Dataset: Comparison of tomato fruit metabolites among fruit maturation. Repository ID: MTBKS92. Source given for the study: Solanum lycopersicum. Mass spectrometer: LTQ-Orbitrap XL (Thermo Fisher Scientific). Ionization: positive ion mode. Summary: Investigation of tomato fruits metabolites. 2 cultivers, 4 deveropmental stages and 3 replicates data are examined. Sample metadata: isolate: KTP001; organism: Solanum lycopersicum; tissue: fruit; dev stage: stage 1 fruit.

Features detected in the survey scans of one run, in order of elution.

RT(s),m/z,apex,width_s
5529,811.418,9.3e4,550
5533,235.192,3.1e4,26
5535,235.169,3.2e4,22
5539,199.294,3.7e4,18
5541,424.363,6.6e4,776
5550,199.294,3.6e4,27
5554,380.337,3.3e4,419
5560,628.499,1.8e5,951
5562,540.447,1.9e5,1023
5562,327.119,3.8e4,20
5566,235.188,5.2e4,33
5572,199.289,3.7e4,10
5576,235.175,8.4e4,53
5578,235.176,1.0e5,51
5592,199.286,3.1e4,16
5594,1123.678,1.6e5,719
5594,608.268,5.8e4,741
5596,235.184,1.3e5,75
5598,235.189,3.5e4,20
5602,327.118,3.4e4,16
5604,199.289,4.0e4,63
5605,327.113,3.3e4,16
5609,1124.681,1.2e5,708
5609,381.035,1.1e5,3918
5609,659.513,8.3e4,922
5609,1101.696,8.1e4,1223
5619,644.494,7.4e4,816
5645,199.284,3.2e4,24
5657,235.176,1.1e5,63
5657,758.222,7.6e4,22
5659,235.175,8.6e4,43
5668,482.405,2.3e5,1000
5668,688.521,6.2e4,839
5668,439.382,4.4e4,776
5670,790.589,3.8e4,739
5678,327.136,3.4e4,29
5698,235.176,1.0e5,20
5700,151.096,5.2e4,271
5700,732.547,4.3e4,629
5700,199.285,3.7e4,10
5706,235.185,1.3e5,18
5708,199.289,4.0e4,10
5710,235.187,7.7e4,37
5721,468.389,9.1e4,928
5721,382.029,7.5e4,1593
5721,394.353,6.9e4,814
5767,199.281,3.7e4,49
5767,350.326,3.3e4,715
5767,565.567,3.3e4,39
5780,327.146,3.3e4,10
5784,235.189,3.1e4,33
5788,556.442,9.3e4,924
5788,236.178,5.6e4,311
5790,512.416,9.5e4,814
5808,438.379,1.7e5,998
5808,235.185,1.3e5,30
5808,235.175,8.3e4,35
5808,483.408,7.1e4,770
5808,378.044,3.6e4,39
5810,716.552,1.1e5,861
5814,235.170,3.3e4,47
5816,760.578,6.4e4,749
5816,811.919,3.5e4,16
5818,818.412,5.4e4,69
5826,235.171,3.2e4,10
5828,1119.726,6.6e4,674
5845,235.175,7.1e4,14
5845,613.275,3.3e4,694
5851,235.175,8.8e4,30
5863,235.176,6.5e4,19
5865,235.169,3.5e4,43
5867,235.185,8.7e4,47
5875,138.091,2.0e5,7
5875,852.560,8.3e4,6
5875,112.087,5.2e4,8
5877,182.962,1.8e5,16
5877,223.988,1.1e5,13
5877,151.035,6.2e4,716
5877,578.236,3.6e4,10
5877,313.906,3.5e4,8
5878,145.954,2.4e5,4
5878,124.964,2.3e5,12
5878,140.962,2.2e5,4
5878,230.890,1.9e5,6
5878,111.522,1.8e5,4
5878,115.964,1.7e5,6
5878,181.988,1.5e5,4
5878,141.983,1.4e5,6
5878,144.982,1.3e5,11
5878,138.980,1.3e5,4
5878,142.991,1.1e5,4
5878,113.017,9.6e4,6
5878,188.979,9.5e4,4
5878,291.885,8.9e4,6
5878,126.960,7.5e4,6
5878,171.992,7.2e4,6
5878,101.509,6.7e4,6
5878,117.960,6.7e4,6
5878,286.892,6.3e4,6
5878,114.956,5.9e4,4
